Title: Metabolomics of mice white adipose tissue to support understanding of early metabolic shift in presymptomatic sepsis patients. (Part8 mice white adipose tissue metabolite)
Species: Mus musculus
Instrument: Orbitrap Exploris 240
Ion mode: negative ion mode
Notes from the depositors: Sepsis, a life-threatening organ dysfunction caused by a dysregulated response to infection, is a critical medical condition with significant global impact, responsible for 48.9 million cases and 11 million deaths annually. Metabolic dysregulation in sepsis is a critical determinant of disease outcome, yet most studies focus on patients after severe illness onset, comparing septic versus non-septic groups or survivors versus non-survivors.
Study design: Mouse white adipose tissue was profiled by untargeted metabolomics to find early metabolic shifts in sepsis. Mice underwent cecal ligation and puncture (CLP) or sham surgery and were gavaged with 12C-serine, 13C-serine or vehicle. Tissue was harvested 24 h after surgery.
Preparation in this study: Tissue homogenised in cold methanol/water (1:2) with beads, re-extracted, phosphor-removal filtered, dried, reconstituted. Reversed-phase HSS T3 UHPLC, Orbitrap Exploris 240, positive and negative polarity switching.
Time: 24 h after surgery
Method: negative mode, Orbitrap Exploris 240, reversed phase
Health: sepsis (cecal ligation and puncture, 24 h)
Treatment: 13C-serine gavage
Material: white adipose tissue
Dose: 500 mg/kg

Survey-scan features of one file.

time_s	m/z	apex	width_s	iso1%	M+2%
433	367.907	3.8e4	13	-	-
434	173.082	1.0e5	4	-	-
434	375.166	3.2e4	5	-	-
435	183.005	1.6e5	3	-	-
435	121.029	4.4e4	6	-	-
435	294.982	4.3e4	2	-	-
435	360.239	1.6e5	3	-	-
435	167.108	6.8e4	4	-	-
435	230.986	3.4e4	5	-	-
435	175.098	3.2e4	3	-	-
435	235.995	2.8e4	3	-	-
436	243.124	9.5e4	4	-	-
436	390.240	4.4e4	4	-	-
437	301.931	1.5e5	3	13	-
437	307.968	5.9e4	3	-	-
437	410.896	5.7e4	3	-	-
437	281.010	5.6e4	3	-	-
437	322.941	5.3e4	3	-	-
437	289.906	4.5e4	3	-	-
437	247.964	4.5e4	3	-	-
437	494.879	3.2e4	3	-	-
437	377.950	2.9e4	3	-	-
437	209.080	1.0e5	3	-	-
437	287.023	7.9e4	3	-	-
437	331.924	7.2e4	3	-	-
437	332.020	6.3e4	3	-	-
437	299.096	6.2e4	3	-	-
437	305.013	3.1e4	3	-	-
438	329.927	1.3e5	3	-	-
438	242.038	1.0e5	3	-	-
438	287.044	9.0e4	3	-	-
438	243.036	6.4e4	3	-	-
438	277.016	4.3e4	3	-	-
438	344.979	3.2e4	3	-	-
439	353.014	1.5e5	3	24	58
439	155.071	5.0e4	3	-	-
439	380.033	4.4e4	2	-	-
439	317.037	6.0e4	3	-	-
440	348.051	1.1e5	3	-	-
440	338.023	6.6e4	4	-	-
440	255.070	6.4e4	5	-	-
440	301.006	5.6e4	5	-	-
440	362.030	4.1e4	4	-	-
440	203.129	3.2e4	3	-	-
441	271.166	5.9e4	3	-	-
441	145.087	8.9e4	3	-	-
441	303.145	6.5e4	3	-	-
441	205.035	3.6e4	32	-	-
443	255.124	4.1e4	3	-	-
443	375.024	3.9e4	6	-	-
443	507.028	3.3e4	3	-	-
443	357.197	1.1e5	3	-	-
443	102.934	5.1e4	5	-	-
444	255.062	1.1e5	3	-	-
444	371.255	7.0e4	3	-	-
444	199.098	3.5e4	10	-	-
444	389.181	3.1e4	5	-	-
444	259.119	2.8e4	3	-	-
444	224.027	1.4e5	3	-	-
444	225.025	1.3e5	3	-	-
444	357.967	8.7e4	3	-	-
444	377.929	8.5e4	3	-	-
444	383.966	5.3e4	3	-	-
444	271.119	3.3e4	5	-	-
445	185.082	1.5e5	3	-	-
446	210.077	7.3e4	3	-	-
446	251.129	4.6e4	3	-	-
446	265.108	3.5e4	3	-	-
447	102.934	6.0e4	5	-	-
448	353.013	1.4e5	3	21	-
448	380.033	7.3e4	3	-	-
448	269.139	4.9e4	7	-	-
448	428.932	4.2e4	3	-	-
448	413.959	4.2e4	3	-	-
448	313.112	4.0e4	3	-	-
448	302.023	3.9e4	3	-	-
448	257.140	3.8e4	3	-	-
448	395.893	2.9e4	13	-	-
448	267.160	3.4e4	3	-	-
449	403.198	4.4e4	4	-	-
449	532.790	3.0e4	31	-	-
450	165.979	1.5e5	3	-	-
450	159.103	6.7e4	3	-	-
450	348.033	5.7e4	4	-	-
450	261.098	4.0e4	9	-	-
450	406.021	3.6e4	9	-	-
450	338.005	3.6e4	4	-	-
450	271.166	3.0e4	3	-	-
450	307.104	2.9e4	7	-	-
451	241.039	1.4e5	3	-	-
451	385.962	1.4e5	3	24	-
452	435.958	1.6e5	3	-	-
452	289.166	3.2e4	3	-	-
452	539.825	3.2e4	15	-	-
452	185.118	1.1e5	3	-	-
452	269.085	7.0e4	3	-	-
452	191.932	3.6e4	25	-	-
453	188.951	1.3e5	3	-	-
453	190.949	7.7e4	3	-	-
453	144.962	7.4e4	3	-	-
454	294.065	7.0e4	3	-	-
454	429.970	1.0e5	7	27	-
454	417.213	8.0e4	4	-	-
455	462.878	9.7e4	91	-	-
455	389.948	4.3e4	5	-	-
456	152.035	1.1e5	3	-	-
456	345.155	8.5e4	3	-	-
456	461.960	6.6e4	3	-	-
456	287.150	6.5e4	3	-	-
456	345.032	3.1e4	3	-	-
456	102.934	5.3e4	7	-	-
456	159.103	5.1e4	3	-	-
458	283.155	4.3e4	2	-	-
458	202.929	3.0e4	13	-	-
458	221.082	6.9e4	3	-	-
459	399.977	9.4e4	10	25	-
459	325.907	3.8e4	34	-	-
460	197.963	1.2e5	128	-	-
460	475.975	9.5e4	8	42	-
460	403.953	7.0e4	6	-	-
460	445.046	3.7e4	14	-	-
460	239.129	3.2e4	7	-	-
460	443.968	7.7e4	5	-	-
460	384.861	7.7e4	94	-	-
460	101.981	5.7e4	25	-	-
460	465.947	3.8e4	8	-	-
461	413.191	7.7e4	3	-	-
461	183.856	3.5e4	8	-	-
461	410.812	3.4e4	24	-	-
461	241.145	3.4e4	8	-	-
462	505.049	1.3e5	6	38	-
462	479.944	6.5e4	10	-	-
462	269.140	3.9e4	6	-	-
462	325.148	3.4e4	4	-	-
462	329.085	1.1e5	3	-	-
463	223.901	6.4e4	11	-	-
464	199.134	1.6e5	3	-	-
464	173.118	1.3e5	3	-	-
464	249.113	5.7e4	3	-	-
464	526.851	3.4e4	9	-	-
464	494.816	3.4e4	12	-	-
464	538.826	3.0e4	26	-	-
464	186.934	3.0e4	28	-	-
464	426.952	1.6e5	3	-	-
464	299.043	1.5e5	3	-	-
464	429.051	1.3e5	3	-	-
464	315.058	1.2e5	3	-	-
464	223.028	1.1e5	3	-	-
464	457.983	7.9e4	4	-	-
464	481.962	7.3e4	2	-	-
464	368.978	4.9e4	3	-	-
464	351.034	4.5e4	3	-	-
464	206.855	4.3e4	14	-	-
464	284.878	3.8e4	13	-	-
464	477.973	3.7e4	7	-	-
464	106.944	3.0e4	7	-	-
464	505.801	2.9e4	16	-	-
465	281.027	1.5e5	3	-	-
465	227.129	6.2e4	3	-	-
465	669.749	4.8e4	54	-	-
465	539.825	4.4e4	12	-	-
465	442.167	4.1e4	31	-	-
465	402.867	3.6e4	8	-	-
465	103.920	3.4e4	11	-	-
465	231.871	2.9e4	4	-	-
465	278.890	2.9e4	16	-	-
465	346.863	2.9e4	22	-	-
466	416.207	1.1e5	3	-	-
466	406.847	6.9e4	79	-	-
466	102.934	6.7e4	9	-	-
466	235.858	4.3e4	11	-	-
466	212.921	2.9e4	5	-	-
466	133.907	9.2e4	16	-	-
466	327.164	4.3e4	3	-	-
466	339.859	3.2e4	8	-	-
466	460.214	3.2e4	4	-	-
466	248.922	2.9e4	18	-	-
466	189.940	2.8e4	34	-	-
467	489.825	3.3e4	40	-	-
467	158.939	2.8e4	22	-	-
468	449.952	1.4e5	2	-	-
468	253.145	1.1e5	3	-	-
468	223.901	6.3e4	9	-	-
468	610.810	5.6e4	18	-	-
468	211.134	5.5e4	5	-	-
468	344.864	3.4e4	18	-	-
468	199.900	3.0e4	22	-	-
468	330.827	2.8e4	7	-	-
468	141.936	3.3e4	20	-	-
468	672.780	3.2e4	15	-	-
469	688.752	8.0e4	28	-	-
469	393.894	4.9e4	24	-	-
469	756.740	4.3e4	35	-	-
469	657.749	3.8e4	28	-	-
469	237.931	3.3e4	20	-	-
469	84.991	2.9e4	5	-	-
470	338.984	1.3e5	3	-	-
470	328.956	1.2e5	3	-	-
470	686.752	1.0e5	74	-	-
470	102.933	8.8e4	3	-	-
470	437.951	5.6e4	3	-	-
470	426.993	5.5e4	3	-	-
470	191.932	4.5e4	25	-	-
470	324.908	4.0e4	45	-	-
470	214.926	3.8e4	22	-	-
470	338.873	3.7e4	14	-	-
470	582.881	3.4e4	5	-	-
470	330.886	3.1e4	7	-	-
470	147.942	3.1e4	31	-	-
470	121.913	3.1e4	8	-	-
470	860.677	3.0e4	16	-	-
470	464.880	2.9e4	3	-	-
470	386.931	1.5e5	3	-	-
470	321.982	1.5e5	3	-	-
470	239.060	1.4e5	3	-	-
470	223.028	1.2e5	3	-	-
470	417.961	1.1e5	3	-	-
470	316.948	1.1e5	84	-	-
470	433.965	9.8e4	3	-	-
470	594.217	9.2e4	3	54	-
470	676.797	8.6e4	36	-	-
470	203.087	7.9e4	4	-	-
470	388.928	6.5e4	3	-	-
470	622.707	6.3e4	59	-	-
470	131.944	3.6e4	43	-	-
470	130.984	3.2e4	37	-	-
470	306.908	2.8e4	7	-	-
471	660.824	4.3e4	26	-	-
471	174.951	3.8e4	27	-	-
471	127.942	3.8e4	33	-	-
471	203.074	3.6e4	13	-	-
471	395.892	3.6e4	16	-	-
471	604.792	3.2e4	4	-	-
471	165.894	3.2e4	9	-	-
471	270.971	2.9e4	6	-	-
472	229.144	1.2e5	3	-	-
472	624.707	4.0e4	80	-	-
472	690.750	3.9e4	24	-	-
472	598.779	3.3e4	42	-	-
472	221.842	2.9e4	16	-	-
472	315.229	5.7e4	3	-	-
472	147.939	3.0e4	25	-	-
472	171.879	2.9e4	7	-	-
472	141.868	2.8e4	16	-	-
473	384.935	5.8e4	70	-	-
474	503.989	7.8e4	7	-	-
474	608.736	3.2e4	32	-	-
474	444.878	3.2e4	15	-	-
474	315.181	8.3e4	3	-	-
474	747.692	5.4e4	69	-	-
474	102.957	3.8e4	43	-	-
474	192.890	3.2e4	18	-	-
474	679.704	2.8e4	8	-	-
474	164.895	2.8e4	15	-	-
475	459.981	1.3e5	3	-	-
475	189.889	3.5e4	7	-	-
475	532.789	3.5e4	12	-	-
475	386.859	3.3e4	20	-	-
476	119.908	1.6e5	28	-	-
476	384.161	1.2e5	34	34	-
476	426.829	4.9e4	38	-	-
476	174.926	4.3e4	16	-	-
476	504.990	3.9e4	6	-	-
476	576.862	3.7e4	14	-	-
476	398.887	3.4e4	30	-	-
476	159.947	2.8e4	9	-	-
476	223.901	9.5e4	10	-	-
476	145.923	7.6e4	9	-	-
476	412.192	6.5e4	28	-	-
476	83.931	4.4e4	15	-	-
476	171.947	3.8e4	51	-	-
476	241.914	3.7e4	25	-	-
476	346.864	3.6e4	7	-	-
476	341.179	3.5e4	5	-	-
476	520.911	3.4e4	11	-	-
476	75.009	3.0e4	4	-	-
476	284.878	2.9e4	3	-	-
477	533.774	8.7e4	79	-	-
477	212.921	4.4e4	23	-	-
477	312.172	3.8e4	41	-	-
477	458.862	3.7e4	27	-	-
477	790.696	3.4e4	14	-	-
477	251.938	3.4e4	16	-	-
477	256.921	3.2e4	25	-	-
478	436.132	3.7e4	14	-	-
478	604.792	3.6e4	4	-	-
478	517.780	3.3e4	43	-	-
478	483.791	3.0e4	5	-	-
478	159.008	3.0e4	14	-	-
478	608.809	1.2e5	84	-	-
478	624.755	4.2e4	65	-	-
478	237.930	4.2e4	10	-	-
478	517.986	4.1e4	4	-	-
478	474.193	3.1e4	10	-	-
478	822.727	3.0e4	5	-	-
478	186.934	2.9e4	10	-	-
478	202.929	2.8e4	14	-	-
479	474.835	1.4e5	80	-	-
479	239.067	1.2e5	4	-	-
479	418.041	9.9e4	4	-	-
479	542.822	9.1e4	85	-	-
479	420.038	7.0e4	3	-	-
479	511.828	3.8e4	16	-	-
479	344.864	3.3e4	7	-	-
479	355.849	3.0e4	5	-	-
479	189.932	1.0e5	90	-	-
479	474.997	8.9e4	7	-	-
479	180.066	6.4e4	3	-	-
479	478.777	5.9e4	43	-	-
479	330.899	4.1e4	48	-	-
479	394.817	3.2e4	7	-	-
479	179.903	3.0e4	7	-	-
480	435.206	8.5e4	3	-	-
480	402.867	3.7e4	24	-	-
480	318.872	2.9e4	45	-	-
481	802.560	4.1e4	26	-	-
481	309.173	3.9e4	7	-	-
481	195.139	8.5e4	3	-	-
481	223.901	7.7e4	5	-	-
481	189.858	7.3e4	65	-	-
481	754.740	5.8e4	35	-	-
481	104.929	4.4e4	61	-	-
481	261.900	3.0e4	4	-	-
482	260.917	4.3e4	78	-	-
482	475.994	3.9e4	7	-	-
482	392.894	3.3e4	6	-	-
482	84.991	3.3e4	5	-	-
482	119.033	3.0e4	5	-	-
483	463.967	1.0e5	7	47	58
483	102.934	7.9e4	8	-	-
483	141.936	3.5e4	5	-	-
483	186.113	3.3e4	4	-	-
483	608.735	2.9e4	7	-	-
483	173.876	2.8e4	10	-	-
483	416.008	1.3e5	3	-	-
483	194.082	7.9e4	3	-	-
483	409.930	7.6e4	3	-	-
483	405.980	6.4e4	3	-	-
483	294.954	5.5e4	72	-	-
483	474.781	4.8e4	24	-	-
483	274.859	4.2e4	35	-	-
483	744.784	3.6e4	34	-	-
483	100.953	3.5e4	10	-	-
483	860.677	3.1e4	10	-	-
484	325.907	3.8e4	4	-	-
484	678.797	3.4e4	30	-	-
484	176.949	3.0e4	5	-	-
485	248.922	3.6e4	29	-	-
485	435.206	8.9e4	3	-	-
485	205.014	6.8e4	51	-	-
485	297.925	3.6e4	41	-	-
485	394.818	2.9e4	11	-	-
486	487.994	1.2e5	5	33	-
486	601.323	8.0e4	3	-	-
486	440.886	6.5e4	71	-	-
486	199.887	5.0e4	70	-	-
486	269.877	4.4e4	26	-	-
486	175.942	4.3e4	65	-	-
486	309.857	4.2e4	18	-	-
486	327.906	3.8e4	44	-	-
486	346.864	3.4e4	8	-	-
486	492.195	3.1e4	9	-	-
487	362.049	1.4e5	3	-	-
487	489.954	1.2e5	3	-	-
487	382.012	1.2e5	3	-	-
487	99.926	1.1e5	48	-	-
487	403.021	7.2e4	3	-	-
487	375.843	6.0e4	44	-	-
487	604.792	4.2e4	43	-	-
487	158.939	3.8e4	39	-	-
487	766.695	3.3e4	32	-	-
487	216.870	3.1e4	5	-	-
487	227.165	1.3e5	3	-	-
487	444.073	9.6e4	3	-	-
487	219.951	8.9e4	22	-	-
487	394.085	7.4e4	3	-	-
487	530.866	6.7e4	59	-	-
487	93.909	5.0e4	59	-	-
487	207.968	4.9e4	29	-	-
487	617.767	4.2e4	16	-	-
487	204.897	3.4e4	18	-	-
487	203.074	3.4e4	14	-	-
487	502.224	3.0e4	5	-	-
487	327.994	2.9e4	3	-	-
487	305.870	2.9e4	15	-	-
488	433.921	1.5e5	3	-	-
488	308.864	5.3e4	20	-	-
489	457.312	1.2e5	3	-	-
489	223.901	9.1e4	11	-	-
489	541.824	4.7e4	41	-	-
489	474.192	3.2e4	11	-	-
489	482.790	1.1e5	81	34	-
489	102.934	8.5e4	12	-	-
489	194.924	6.1e4	66	-	-
489	523.775	5.9e4	57	-	-
489	278.890	4.1e4	23	-	-
489	192.890	3.3e4	13	-	-
489	147.942	3.2e4	18	-	-
489	256.921	3.0e4	22	-	-
489	134.988	2.9e4	5	-	-
